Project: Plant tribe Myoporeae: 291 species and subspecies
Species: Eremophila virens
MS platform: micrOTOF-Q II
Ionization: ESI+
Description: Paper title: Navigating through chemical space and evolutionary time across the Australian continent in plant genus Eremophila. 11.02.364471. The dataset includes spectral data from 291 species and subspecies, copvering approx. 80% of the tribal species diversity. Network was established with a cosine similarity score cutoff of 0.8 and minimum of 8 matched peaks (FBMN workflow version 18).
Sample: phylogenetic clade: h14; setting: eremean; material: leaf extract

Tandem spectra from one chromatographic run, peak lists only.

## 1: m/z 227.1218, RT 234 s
strong (>30%): 91.054 93.070 121.064 149.059
medium (5-30%): 77.038 79.055 81.032 81.068 94.072 103.052 105.069 107.049 107.084 122.067 131.047 150.063 159.043
weak (<5%): 85.063

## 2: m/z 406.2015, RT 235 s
strong (>30%): 149.059 177.053 209.080 209.110
medium (5-30%): 79.055 85.026 85.064 121.064 131.084 167.108 178.059 181.087 191.071 191.106 210.085 210.120 227.094 227.121

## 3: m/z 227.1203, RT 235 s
strong (>30%): 77.039 91.054 93.070 121.066 149.059
medium (5-30%): 79.053 81.070 85.066 94.073 103.054 105.073 107.085 109.061 122.069 131.047 131.083 145.098 159.044

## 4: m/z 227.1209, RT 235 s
strong (>30%): 91.052 93.071 121.065 149.058
medium (5-30%): 77.039 79.054 81.032 81.070 85.064 103.054 105.071 107.048 107.087 122.070 131.052 131.084 149.090 159.043

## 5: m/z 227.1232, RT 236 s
strong (>30%): 121.064 149.059
medium (5-30%): 67.053 77.037 79.053 81.031 81.069 91.054 93.070 103.057 105.073 107.047 111.044 122.063 131.048 131.087 145.101 149.092

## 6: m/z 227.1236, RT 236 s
strong (>30%): 79.054 81.068 91.054 93.068 121.064 149.061
medium (5-30%): 67.055 77.039 95.050 103.056 107.046 107.086 122.067 131.048 131.085 145.102 149.094 159.047

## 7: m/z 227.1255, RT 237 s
strong (>30%): 91.054 93.070 121.066 149.058
medium (5-30%): 67.058 77.039 79.052 81.069 83.049 105.070 107.048 107.086 109.068 119.083 131.087 133.060 145.115 149.095

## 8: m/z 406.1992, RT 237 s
strong (>30%): 85.026 85.064 149.058 149.093 167.107 177.054 179.069 191.106 209.082 209.118 227.126
medium (5-30%): 121.061 131.085 145.047 178.058 181.084 191.068 228.128

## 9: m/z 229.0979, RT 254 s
strong (>30%): 81.069 105.070 109.063 111.043 133.064
medium (5-30%): 67.055 71.014 79.053 82.073 83.047 91.057 95.087 119.048 123.084 135.082 151.074 161.058 179.066

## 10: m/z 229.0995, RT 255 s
strong (>30%): 81.070 105.070 109.065 111.045 133.065
medium (5-30%): 67.055 71.012 79.053 82.077 91.054 99.004 106.068 123.084 135.081 137.058 151.070 161.061 179.071

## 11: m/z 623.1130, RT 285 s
strong (>30%): 271.057 272.065
medium (5-30%): 287.058 447.086
weak (<5%): 112.090 273.061

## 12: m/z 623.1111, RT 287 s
strong (>30%): 271.060
medium (5-30%): 272.063 447.089
weak (<5%): 448.095

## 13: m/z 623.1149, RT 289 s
strong (>30%): 271.060 623.120
medium (5-30%): 272.063 447.094
weak (<5%): 85.025 273.064 448.094

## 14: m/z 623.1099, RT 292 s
strong (>30%): 271.059
medium (5-30%): 272.066 447.107
weak (<5%): 85.027 141.017 273.066 317.107 448.085

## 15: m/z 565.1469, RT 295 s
strong (>30%): 409.094 427.099 445.114 469.111 481.109 499.120 511.124 529.127 547.148
medium (5-30%): 379.078 397.089 410.095 439.080 457.111 475.114 482.105 493.119 530.133

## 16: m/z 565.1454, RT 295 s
strong (>30%): 379.088 397.090 409.094 427.103 428.104 445.101 457.107 481.112 493.114 499.123 511.126 529.132 547.148
medium (5-30%): 410.096 469.119 512.123 530.143 548.139

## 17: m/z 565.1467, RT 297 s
strong (>30%): 379.080 409.090 427.100 428.107 445.104 457.111 469.113 499.121 511.120 529.137 547.145 548.148
medium (5-30%): 355.077 391.083 397.091 451.102 481.108 493.124

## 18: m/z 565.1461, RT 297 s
strong (>30%): 379.081 409.094 410.097 427.104 445.111 457.114 469.110 481.113 493.115 499.122 511.123 529.131 547.148
medium (5-30%): 391.083 397.090 428.105 451.096 530.137

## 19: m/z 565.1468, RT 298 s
strong (>30%): 379.081 409.092 427.104 445.110 457.108 469.109 481.116 499.119 511.119 529.131 530.140 547.139
medium (5-30%): 355.081 391.078 410.092 428.108 493.113 512.129

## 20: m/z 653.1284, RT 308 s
strong (>30%): 301.071 653.132
medium (5-30%): 302.081 477.094 478.104
weak (<5%): 303.065 326.178 505.152

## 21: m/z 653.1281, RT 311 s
strong (>30%): 301.070 653.131
medium (5-30%): 302.075 303.071 477.092
weak (<5%): 85.024 478.110

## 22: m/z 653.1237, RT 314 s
strong (>30%): 301.070
medium (5-30%): 302.075 477.102 653.131
weak (<5%): 303.072 477.169

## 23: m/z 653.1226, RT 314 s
strong (>30%): 301.070
medium (5-30%): 302.071 477.098 478.116
weak (<5%): 141.022 300.887 303.065 306.108 330.271 550.257

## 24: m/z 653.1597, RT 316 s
strong (>30%): 301.072
medium (5-30%): 302.072 477.105
weak (<5%): 301.223 303.085 326.150 454.087 477.165

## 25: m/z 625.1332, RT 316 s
strong (>30%): 271.059 287.057
medium (5-30%): 85.035 163.078 272.063 272.128 273.069 285.046 288.061 355.128 415.235 447.084 463.084 479.129 479.206 625.126

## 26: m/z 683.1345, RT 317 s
strong (>30%): 331.081 683.139
medium (5-30%): 239.158 332.081 507.116
weak (<5%): 508.118

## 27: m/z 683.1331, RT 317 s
strong (>30%): 331.080 683.140
medium (5-30%): 332.086 333.057 507.111
weak (<5%): 332.280

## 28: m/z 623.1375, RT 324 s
strong (>30%): 271.060
medium (5-30%): 163.040 272.066 317.067 317.134 355.118 447.084 623.133
weak (<5%): 131.086 137.055 147.060 287.080 325.129

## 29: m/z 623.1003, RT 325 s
strong (>30%): 271.058
medium (5-30%): 163.039 272.064 317.069 447.087 479.143
weak (<5%): 248.132 271.169 287.065 325.087 337.148 448.105

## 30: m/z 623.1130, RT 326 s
strong (>30%): 271.062
medium (5-30%): 163.034 271.137 272.068 317.071 447.095 479.124
weak (<5%): 85.041 129.051 147.059 273.075 317.113 325.102 355.126 448.123

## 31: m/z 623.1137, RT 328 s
strong (>30%): 271.061
medium (5-30%): 163.041 272.064 317.074 325.097 447.098
weak (<5%): 85.028 141.019 147.065 448.105 479.116

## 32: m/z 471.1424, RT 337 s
strong (>30%): 85.029 163.039
medium (5-30%): 71.050 129.056 164.040 325.092
weak (<5%): 86.033 97.027 103.037 130.056 135.047 141.133 145.028 147.069 148.067 159.135 181.047 326.093

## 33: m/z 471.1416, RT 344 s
strong (>30%): 71.050 85.027 163.039
medium (5-30%): 129.055 147.065 164.040 325.089
weak (<5%): 72.051 86.031 165.046 181.046 273.082 326.099

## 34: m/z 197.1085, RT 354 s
strong (>30%): 91.055 93.070 105.071 107.085 133.100 161.101 179.105
medium (5-30%): 79.055 81.069 95.050 109.065 109.100 119.048 119.085 134.109 135.116 146.074 163.081

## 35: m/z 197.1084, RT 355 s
strong (>30%): 91.054 105.070 107.085 133.100 161.098
medium (5-30%): 59.048 67.054 79.053 81.071 93.071 95.051 109.065 119.086 121.057 135.081 135.115 161.128 179.108

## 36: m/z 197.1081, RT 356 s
strong (>30%): 91.054 93.071 105.071 107.085 133.102
medium (5-30%): 67.053 79.054 80.064 95.050 108.094 109.117 119.050 123.048 131.087 134.104 135.117 161.096 179.112

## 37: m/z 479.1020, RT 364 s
strong (>30%): 163.039 317.066
medium (5-30%): 164.042 318.068 325.091 326.100
weak (<5%): 165.068 302.071 304.025 320.127

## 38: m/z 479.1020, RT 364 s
strong (>30%): 163.039 317.064
medium (5-30%): 81.031 164.044 318.070 325.097
weak (<5%): 85.032 140.071 181.046 279.181 303.050 325.171 326.086

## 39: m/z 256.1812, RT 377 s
strong (>30%): 100.075 128.071
medium (5-30%): 70.064 101.081 103.065 129.076 185.099

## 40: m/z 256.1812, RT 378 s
strong (>30%): 100.077 128.069
medium (5-30%): 70.063 129.076 211.037
weak (<5%): 210.198

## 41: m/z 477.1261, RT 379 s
strong (>30%): 163.039
medium (5-30%): 164.040 181.072 317.066 325.089
weak (<5%): 135.043 165.045 181.045 245.078 308.087 326.089

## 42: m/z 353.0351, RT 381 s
strong (>30%): 147.044
medium (5-30%): 119.049 148.048
weak (<5%): 136.057 149.132 228.100

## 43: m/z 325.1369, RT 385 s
strong (>30%): 163.040
medium (5-30%): 89.037 117.040 131.049 135.046 137.062 138.063 161.060 164.048 169.066 175.081 176.084 291.112
weak (<5%): 145.028

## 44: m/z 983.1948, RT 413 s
strong (>30%): 477.101 507.108 508.124
medium (5-30%): 478.101 479.098 508.219 723.305

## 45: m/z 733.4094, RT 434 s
strong (>30%): 331.191 349.201
medium (5-30%): 329.178 332.193 333.197 350.202
weak (<5%): 313.181 367.216 377.131

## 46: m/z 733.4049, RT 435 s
strong (>30%): 331.188 349.200
medium (5-30%): 313.179 331.293 332.193 350.203
weak (<5%): 330.174 367.225 468.804

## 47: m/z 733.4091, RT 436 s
strong (>30%): 331.189 349.200
medium (5-30%): 313.189 332.190 333.228 350.202 351.207
weak (<5%): 109.106 269.193 314.185 331.387 367.201 388.297

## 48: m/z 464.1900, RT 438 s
strong (>30%): 313.181 314.187 411.144
medium (5-30%): 171.088 227.136 239.150 243.100 255.143 257.122 258.125 269.191 270.196 271.130 331.188 349.204 412.173 429.162 430.162

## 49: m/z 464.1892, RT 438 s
strong (>30%): 313.181 411.152 429.171
medium (5-30%): 243.110 245.110 255.140 255.182 257.118 269.146 269.191 271.131 287.057 295.176 314.186 331.186 349.203 412.156 430.155

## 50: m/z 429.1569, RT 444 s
strong (>30%): 187.077 255.138 257.117 271.135 313.180 331.190
medium (5-30%): 159.079 201.120 213.131 229.123 241.123 243.103 269.152 269.193 272.132 314.179 411.149 429.162

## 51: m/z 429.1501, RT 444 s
strong (>30%): 255.138 257.119 269.188 271.136 313.181
medium (5-30%): 159.080 187.074 187.105 213.129 215.072 217.082 241.124 243.102 245.114 295.170 349.204 411.150 429.154

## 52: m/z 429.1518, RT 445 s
strong (>30%): 159.078 213.126 255.139 257.121 269.189 271.134 313.180 314.183 331.191
medium (5-30%): 187.074 199.106 217.084 227.107 229.118 243.100 272.136 411.156 429.158

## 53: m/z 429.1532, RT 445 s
strong (>30%): 255.136 257.115 269.186 271.134 313.182 314.182 331.186 429.158
medium (5-30%): 159.080 187.072 199.111 201.125 213.130 217.085 227.144 243.108 295.163 411.139

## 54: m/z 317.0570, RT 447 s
strong (>30%): 181.010 302.042 303.038
medium (5-30%): 67.056 250.137

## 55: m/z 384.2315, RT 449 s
strong (>30%): 271.128 313.180 331.190 349.209
medium (5-30%): 181.045 187.075 203.070 227.140 243.107 245.108 255.132 257.119 267.177 269.189 314.182 332.194 332.252 350.203

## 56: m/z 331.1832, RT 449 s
strong (>30%): 145.065 159.080 171.080 187.077 201.128 213.126 255.141 257.119 271.133
medium (5-30%): 173.093 185.096 187.112 199.112 227.105 227.142 229.111 269.184 313.182

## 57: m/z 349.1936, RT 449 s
strong (>30%): 159.081 187.074 199.110 213.125 227.138 255.137 257.118 269.154 269.192 271.131 313.182 331.192
medium (5-30%): 191.068 229.121 241.114 245.117 272.138 314.179

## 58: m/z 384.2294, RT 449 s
strong (>30%): 313.178 331.190 349.199
medium (5-30%): 187.078 203.065 229.121 231.094 243.103 245.117 255.136 257.117 269.151 269.190 270.195 271.131 314.181 332.196 350.209

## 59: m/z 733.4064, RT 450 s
strong (>30%): 331.192 349.201
medium (5-30%): 313.186 332.196 350.203
weak (<5%): 314.175 333.198

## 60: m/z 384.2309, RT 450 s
strong (>30%): 313.180 331.189 349.202
medium (5-30%): 213.126 215.071 215.135 217.082 229.084 229.130 245.116 255.139 257.119 269.190 270.188 271.135 314.189 332.193 350.209
